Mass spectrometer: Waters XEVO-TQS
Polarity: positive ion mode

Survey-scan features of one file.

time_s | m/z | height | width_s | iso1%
191 | 540.215 | 7.0e6 | 76 | -
197 | 759.881 | 8.1e6 | 32 | -
197 | 534.455 | 8.1e6 | 22 | -
204 | 362.793 | 7.8e6 | 54 | -
207 | 326.502 | 7.4e6 | 44 | -
210 | 759.049 | 8.0e6 | 35 | -
213 | 388.843 | 7.4e6 | 19 | -
219 | 124.054 | 7.4e6 | 25 | -
223 | 584.251 | 8.5e6 | 32 | -
223 | 489.523 | 7.4e6 | 108 | -
223 | 334.759 | 7.3e6 | 76 | -
226 | 759.625 | 7.3e6 | 22 | -
232 | 798.668 | 9.2e6 | 63 | -
232 | 488.499 | 8.6e6 | 38 | -
235 | 759.305 | 8.4e6 | 44 | -
235 | 798.156 | 7.4e6 | 35 | -
242 | 123.990 | 7.1e6 | 38 | -
242 | 325.798 | 7.0e6 | 35 | -
245 | 798.412 | 8.8e6 | 57 | -
248 | 758.409 | 8.7e6 | 66 | -
248 | 430.190 | 7.3e6 | 38 | -
251 | 542.327 | 8.1e6 | 38 | -
254 | 684.291 | 7.8e6 | 28 | -
257 | 490.419 | 7.0e6 | 35 | -
261 | 584.251 | 7.3e6 | 32 | -
261 | 430.254 | 7.0e6 | 47 | -
273 | 758.985 | 8.1e6 | 158 | -
276 | 759.177 | 8.6e6 | 89 | -
276 | 760.073 | 7.7e6 | 19 | -
283 | 562.233 | 7.7e6 | 19 | -
283 | 325.862 | 6.9e6 | 32 | -
292 | 540.279 | 8.3e6 | 82 | -
302 | 798.668 | 7.3e6 | 41 | -
302 | 326.438 | 7.2e6 | 28 | -
305 | 362.729 | 7.2e6 | 22 | -
311 | 684.611 | 8.3e6 | 73 | -
311 | 562.361 | 7.2e6 | 22 | -
314 | 584.251 | 7.5e6 | 13 | -
318 | 710.533 | 9.0e6 | 63 | -
318 | 750.728 | 8.8e6 | 66 | -
